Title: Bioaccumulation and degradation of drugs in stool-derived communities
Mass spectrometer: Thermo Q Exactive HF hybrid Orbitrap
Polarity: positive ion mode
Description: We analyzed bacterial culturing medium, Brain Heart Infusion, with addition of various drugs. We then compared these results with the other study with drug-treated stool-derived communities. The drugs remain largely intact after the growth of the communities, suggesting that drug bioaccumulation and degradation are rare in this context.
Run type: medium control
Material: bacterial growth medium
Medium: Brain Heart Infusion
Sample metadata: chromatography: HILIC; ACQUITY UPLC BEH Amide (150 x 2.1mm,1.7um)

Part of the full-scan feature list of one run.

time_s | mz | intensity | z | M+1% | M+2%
96 | 265.191 | 9.3e5 | - | - | -
96 | 147.044 | 7.8e5 | - | - | -
96 | 141.000 | 5.3e5 | - | - | -
96 | 153.102 | 4.4e5 | - | - | -
96 | 71.551 | 4.2e5 | - | - | -
96 | 287.889 | 4.1e5 | - | - | -
96 | 75.100 | 6.6e5 | - | - | -
96 | 181.988 | 9.6e5 | - | - | -
97 | 267.016 | 8.0e5 | - | - | -
97 | 283.129 | 7.3e5 | - | - | -
97 | 224.012 | 6.5e5 | - | - | -
97 | 89.507 | 7.2e5 | - | - | -
97 | 151.039 | 5.7e5 | - | - | -
98 | 79.042 | 2.1e6 | - | - | -
98 | 119.061 | 1.2e6 | - | - | -
98 | 78.034 | 1.0e6 | - | - | -
98 | 184.118 | 8.5e5 | - | - | -
98 | 183.989 | 7.9e5 | - | - | -
98 | 92.050 | 7.7e5 | - | - | -
98 | 243.134 | 6.5e5 | - | - | -
98 | 226.071 | 1.2e6 | - | - | -
99 | 178.123 | 2.0e6 | - | - | -
99 | 309.189 | 4.2e5 | - | - | -
99 | 180.990 | 1.4e6 | - | - | -
99 | 159.969 | 1.3e6 | - | - | -
99 | 358.259 | 5.6e5 | - | - | -
99 | 71.551 | 5.5e5 | - | - | -
99 | 126.055 | 5.1e5 | - | - | -
99 | 71.550 | 5.1e5 | - | - | -
100 | 138.995 | 1.8e6 | - | - | -
100 | 136.062 | 1.7e6 | - | - | -
100 | 160.097 | 1.3e6 | - | - | -
100 | 269.149 | 1.1e6 | - | - | -
100 | 182.118 | 1.0e6 | - | - | -
100 | 261.098 | 9.4e5 | - | - | -
100 | 224.990 | 7.3e5 | - | - | -
100 | 208.097 | 6.4e5 | - | - | -
100 | 141.102 | 6.1e5 | - | - | -
100 | 176.071 | 5.2e5 | - | - | -
100 | 245.059 | 6.2e5 | - | - | -
